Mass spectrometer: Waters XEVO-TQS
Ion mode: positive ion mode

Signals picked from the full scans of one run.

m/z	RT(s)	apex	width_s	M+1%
715.430	228	1.3e8	40	-
715.814	228	1.2e8	39	-
715.686	228	1.2e8	39	-
715.622	228	1.2e8	39	-
715.750	228	1.2e8	39	-
715.878	228	1.1e8	39	-
716.134	228	1.0e8	39	-
716.198	228	9.7e7	38	-
716.326	228	7.2e7	38	-
716.390	228	5.8e7	35	-
716.454	228	5.0e7	35	-
716.518	228	4.4e7	26	-
716.582	228	3.9e7	10	-
716.646	228	3.4e7	10	-
240.330	228	2.8e7	13	-
715.558	230	1.3e8	39	-
714.406	230	1.1e8	41	-
714.342	230	6.5e7	42	-
716.710	230	3.4e7	11	-
716.902	230	3.1e7	5	-
692.323	235	3.5e7	15	-
408.885	241	3.0e7	11	-
240.138	241	2.9e7	15	-
694.628	241	2.7e7	6	-
759.403	242	3.6e7	15	-
832.562	242	2.8e7	11	-
715.046	246	1.3e8	55	-
714.982	246	1.3e8	57	-
760.235	246	3.1e7	7	-
832.882	246	2.9e7	16	-
714.790	247	1.3e8	56	-
714.918	247	1.3e8	55	-
714.662	247	1.3e8	50	-
715.110	248	1.3e8	54	-
714.854	250	1.3e8	58	-
714.726	251	1.3e8	54	-
734.248	251	3.5e7	23	-
831.922	252	3.7e7	246	-
327.266	254	4.8e7	380	-
715.046	255	1.3e8	55	-
714.790	255	1.3e8	56	-
737.577	256	4.9e7	57	-
737.705	256	4.6e7	56	-
327.330	256	3.9e7	239	-
738.281	256	3.6e7	25	-
759.403	256	3.4e7	215	-
736.809	257	6.2e7	147	-
737.129	257	6.2e7	118	-
736.680	257	6.1e7	78	-
736.745	257	6.0e7	107	-
737.193	257	5.8e7	113	-
737.449	257	5.1e7	63	-
737.321	257	4.8e7	75	-
737.385	257	4.6e7	69	-
737.897	257	4.6e7	58	-
737.833	257	4.5e7	63	-
709.285	257	4.5e7	232	-
694.500	257	4.4e7	236	-
737.641	257	4.3e7	54	-
738.025	257	4.3e7	59	-
737.961	257	4.3e7	57	-
738.153	257	4.3e7	47	-
736.488	257	4.1e7	49	-
737.513	257	4.1e7	63	-
738.217	257	4.0e7	38	-
327.394	257	3.0e7	13	-
736.873	258	6.6e7	105	-
736.553	258	4.7e7	110	-
737.769	258	4.4e7	55	-
738.089	258	4.2e7	48	-
326.498	258	3.9e7	252	-
692.323	258	3.9e7	32	-
694.564	258	3.8e7	227	-
694.692	258	3.5e7	7	-
831.730	258	3.4e7	239	-
832.818	258	3.4e7	14	-
737.257	259	5.0e7	198	-
712.486	259	4.3e7	232	-
694.628	259	3.7e7	29	-
832.114	259	3.6e7	239	-
736.937	260	6.4e7	112	-
737.065	260	6.4e7	81	-
712.422	260	5.5e7	370	-
712.550	260	3.4e7	15	-
760.235	260	3.2e7	19	-
831.858	262	3.7e7	239	-
737.001	263	6.4e7	114	-
736.617	263	5.3e7	179	-
831.794	263	3.6e7	240	-
832.946	264	2.9e7	6	-
832.882	265	3.1e7	9	-
832.562	265	3.0e7	17	-
362.666	273	3.0e7	30	-
409.461	276	3.0e7	13	-
832.818	278	3.1e7	53	-
408.885	280	4.1e7	215	-
487.685	280	3.3e7	33	-
832.242	280	3.0e7	33	-
832.946	280	3.0e7	33	-
240.202	282	2.9e7	7	-
832.882	284	2.9e7	13	-
409.269	286	4.3e7	201	-
409.397	286	3.8e7	185	-
734.312	286	3.3e7	11	-
536.013	286	2.9e7	9	-
833.010	287	2.9e7	10	-
760.235	288	2.9e7	11	-
692.323	290	2.9e7	14	-
831.666	294	3.2e7	73	-
832.690	295	2.8e7	13	-
694.628	298	3.3e7	27	-
240.202	298	2.8e7	10	-
409.333	299	4.1e7	230	-
716.006	299	2.8e7	25	-
408.757	306	3.4e7	63	-
832.882	306	2.9e7	19	-
609.433	311	2.9e7	10	-
734.312	312	3.3e7	43	-
104.284	315	1.3e8	19	-
104.156	315	1.3e8	22	-
104.220	315	1.3e8	21	-
103.900	315	1.3e8	21	-
104.092	315	1.3e8	22	-
104.028	315	1.3e8	22	-
103.964	315	1.3e8	19	-
104.412	315	1.1e8	18	-
103.708	316	1.3e8	18	-
103.580	316	6.2e7	16	-
487.685	316	2.9e7	9	-
103.836	318	1.3e8	19	-
103.772	319	1.3e8	19	-
103.644	319	1.1e8	17	-
303.644	319	4.8e7	160	-
104.348	320	1.3e8	18	-
535.821	320	2.7e7	11	-
104.476	321	4.7e7	15	-
832.946	321	3.0e7	6	-
609.433	322	3.1e7	10	-
535.949	323	3.0e7	11	-
409.461	323	2.8e7	14	-
362.666	323	2.8e7	8	-
240.074	330	2.9e7	6	-
833.074	330	2.8e7	13	-
832.754	331	3.0e7	137	-
831.602	331	2.8e7	25	-
832.690	332	3.1e7	41	-
832.498	332	2.8e7	17	-
692.323	334	3.5e7	65	-
612.313	336	2.9e7	143	-
760.235	337	3.0e7	50	-
832.626	337	2.9e7	27	-
715.686	338	3.1e7	43	-
694.628	338	3.1e7	17	-
515.850	338	2.7e7	13	-
686.435	342	2.8e7	16	-
734.312	343	3.1e7	9	-
487.685	343	2.9e7	18	-
715.622	345	3.1e7	63	-
715.750	345	3.1e7	51	-
715.878	345	3.1e7	26	-
535.757	345	2.7e7	11	-
715.942	346	2.9e7	18	-
716.006	347	3.0e7	31	-
409.141	348	4.1e7	241	-
409.461	348	3.3e7	22	-
535.885	350	3.0e7	11	-
240.330	351	2.8e7	14	-
832.946	352	3.0e7	30	-
832.882	352	2.9e7	27	-
240.138	353	3.2e7	43	-
240.202	353	2.9e7	14	-
536.141	354	2.8e7	23	-
131.686	356	2.7e7	8	-
535.949	358	2.9e7	50	-
832.306	358	2.8e7	15	-
515.850	360	2.8e7	11	-
536.013	360	2.7e7	10	-
240.074	361	2.9e7	15	-
694.692	362	3.0e7	9	-
694.820	362	2.7e7	9	-
535.821	362	2.6e7	11	-
734.184	364	4.9e7	233	-
734.248	366	4.3e7	195	-
240.202	367	2.7e7	22	-
535.885	369	2.8e7	9	-
831.602	375	2.8e7	19	-
536.013	376	3.0e7	9	-
694.628	376	2.9e7	8	-
832.434	377	2.7e7	11	-
715.942	380	3.0e7	41	-
409.461	382	3.0e7	19	-
131.622	385	3.4e7	11	-
715.558	386	3.3e7	136	-
686.371	388	3.2e7	137	-
832.690	388	3.0e7	21	-
535.885	390	3.1e7	23	-
132.262	391	5.4e7	47	-
131.942	391	5.2e7	50	-
132.198	391	5.0e7	48	-
132.006	391	4.9e7	48	-
131.878	391	4.6e7	47	-
131.686	391	4.1e7	19	-
132.326	391	3.9e7	17	-
833.074	391	2.8e7	48	-
132.134	392	5.2e7	48	-
132.070	392	4.6e7	48	-
131.750	392	4.6e7	46	-
131.814	392	4.4e7	46	-
536.077	393	3.2e7	112	-
736.553	393	2.9e7	9	-
362.666	393	2.9e7	13	-
609.433	394	3.2e7	37	-
240.202	394	2.8e7	17	-
831.666	396	3.3e7	154	-
686.435	396	3.0e7	8	-
833.010	399	2.8e7	7	-
515.850	400	2.7e7	9	-
694.692	402	2.7e7	9	-
760.235	403	3.2e7	55	-
535.821	403	2.7e7	17	-
692.323	404	3.4e7	65	-
715.942	404	2.9e7	23	-
760.299	404	2.7e7	17	-
408.757	406	3.4e7	127	-
240.266	406	2.9e7	26	-
736.553	408	2.7e7	10	-
715.814	410	3.3e7	89	-
715.750	411	3.0e7	59	-
487.685	412	3.0e7	35	-
515.850	412	2.7e7	7	-
832.882	416	3.1e7	54	-
716.070	416	2.8e7	18	-
832.562	416	2.7e7	9	-
734.312	417	3.5e7	69	-
715.622	418	3.1e7	75	-
240.074	418	2.7e7	9	-
833.138	419	2.8e7	8	-
694.628	419	2.8e7	29	-
715.686	420	3.0e7	75	-
831.602	423	3.1e7	70	-
536.141	423	3.0e7	33	-
535.821	426	2.7e7	19	-
832.498	427	2.9e7	17	-
715.878	427	2.8e7	38	-
715.942	431	3.1e7	10	-
408.821	432	3.9e7	198	-
240.330	432	3.0e7	7	-
734.376	433	2.8e7	7	-
734.120	436	5.2e7	249	-
408.949	436	4.2e7	250	-
734.312	436	3.5e7	31	-
833.074	436	2.6e7	9	-
240.266	438	2.7e7	14	-
240.138	439	3.0e7	46	-
715.878	439	2.7e7	11	-
409.205	440	4.2e7	231	-
362.666	440	3.2e7	56	-
487.685	441	3.2e7	29	-
694.628	441	3.2e7	17	-
832.434	442	2.6e7	10	-
832.690	443	3.0e7	42	-
535.885	443	2.8e7	27	-
832.562	443	2.7e7	24	-
535.949	445	2.9e7	65	-
240.010	447	2.7e7	17	-
694.756	447	2.7e7	6	-
409.013	448	4.3e7	202	-
760.235	448	3.2e7	33	-
609.433	448	3.2e7	32	-
686.435	448	3.0e7	13	-
833.010	453	3.0e7	49	-
408.693	453	2.8e7	10	-
737.257	455	3.1e7	8	-
832.562	457	2.7e7	8	-
832.242	458	3.0e7	18	-
759.275	461	3.9e7	370	-
239.946	461	3.7e7	17	-
239.882	463	3.6e7	16	-
126.052	464	1.3e8	81	-
125.924	464	1.3e8	81	-
240.010	464	3.9e7	14	-
239.818	464	3.2e7	5	-
125.796	465	1.3e8	79	-
126.244	465	1.3e8	70	-
126.180	465	1.3e8	75	-
126.116	465	1.3e8	80	-
125.860	465	1.3e8	81	-
125.988	465	1.3e8	81	-
125.732	465	1.3e8	79	-
125.668	465	1.3e8	75	-
125.604	465	1.3e8	73	-
303.644	465	4.6e7	27	-
240.074	465	4.4e7	32	-
240.202	465	3.9e7	21	-
759.467	465	3.5e7	242	-
125.540	467	1.3e8	67	-
255.630	468	1.3e8	41	-
256.014	468	1.3e8	43	-
256.078	468	1.3e8	43	-
255.694	468	1.3e8	42	-
255.758	468	1.3e8	45	-
255.822	468	1.3e8	43	-
255.950	468	1.3e8	43	-
255.886	468	1.3e8	43	-
255.502	469	1.3e8	38	-
255.566	469	1.3e8	40	-
256.142	469	1.3e8	41	-
166.834	469	9.7e7	53	-
98.074	469	8.2e7	46	-
167.282	469	6.8e7	55	-
245.771	469	4.7e7	30	-
256.206	471	1.3e8	38	-
166.898	471	1.0e8	53	-
167.026	471	1.0e8	51	-
167.154	471	1.0e8	51	-
166.962	471	9.7e7	54	-
255.374	471	9.6e7	30	-
166.706	471	9.4e7	54	-
167.218	471	9.4e7	51	-
97.561	471	5.7e7	43	-
394.866	471	5.5e7	21	-
81.427	471	5.2e7	38	-
167.346	471	4.6e7	37	-
246.027	471	4.4e7	29	-
394.994	471	4.4e7	19	-
81.107	471	4.2e7	26	-
245.579	471	4.0e7	29	-
214.658	472	1.3e8	33	-
214.722	472	1.3e8	34	-
214.786	472	1.3e8	34	-
214.914	472	1.3e8	38	-
214.594	472	1.3e8	32	-
214.466	472	1.2e8	30	-
256.270	472	1.1e8	32	-
167.090	472	1.0e8	47	-
214.402	472	9.6e7	30	-
166.770	472	9.4e7	50	-
215.234	472	9.3e7	31	-
344.870	472	8.6e7	24	-
97.881	472	8.3e7	46	-
97.945	472	8.3e7	43	-
98.138	472	8.0e7	42	-
98.009	472	7.9e7	42	-
166.578	472	7.8e7	50	-
344.422	472	7.2e7	23	-
81.491	472	5.6e7	47	-
81.299	472	5.2e7	32	-
394.802	472	5.1e7	22	-
81.363	472	4.9e7	33	-
394.482	472	4.5e7	23	-
245.515	472	4.1e7	25	-
166.642	473	8.6e7	45	-
344.806	473	8.6e7	25	-
344.614	473	8.3e7	24	-
344.678	473	8.3e7	24	-
344.742	473	8.2e7	25	-
97.817	473	8.0e7	46	-
344.550	473	7.9e7	24	-
344.998	473	7.6e7	25	-
345.062	473	7.3e7	25	-
97.689	473	7.2e7	47	-
344.358	473	6.4e7	22	-
98.266	473	5.6e7	46	-
81.683	473	5.6e7	42	-
256.334	473	5.3e7	30	-
344.294	473	5.3e7	18	-
245.899	473	4.9e7	27	-
81.747	473	4.8e7	35	-
245.963	473	4.6e7	31	-
81.811	473	4.1e7	15	-
214.850	474	1.3e8	35	-
214.978	474	1.3e8	34	-
255.438	474	1.3e8	32	-
344.486	474	7.6e7	24	-
97.753	474	7.5e7	47	-
98.202	474	7.3e7	42	-
97.625	474	6.3e7	49	-
81.235	474	5.3e7	41	-
81.555	474	5.2e7	46	-
125.412	474	5.2e7	11	-
245.835	474	4.7e7	32	-
245.707	474	4.5e7	29	-
246.091	474	4.4e7	27	-
245.643	474	4.2e7	33	-
394.354	474	4.1e7	15	-
215.106	475	1.3e8	33	-
215.042	475	1.3e8	34	-
215.170	475	1.3e8	31	-
394.418	475	4.4e7	23	-
394.290	475	3.4e7	9	-
214.530	476	1.3e8	31	-
345.126	476	6.1e7	22	-
81.171	476	5.0e7	33	-
394.674	476	4.9e7	23	-
215.298	476	4.8e7	22	-
345.190	476	4.2e7	14	-
759.595	476	3.9e7	387	-
97.497	476	3.8e7	15	-
344.934	477	8.5e7	24	-
126.372	477	8.5e7	46	-
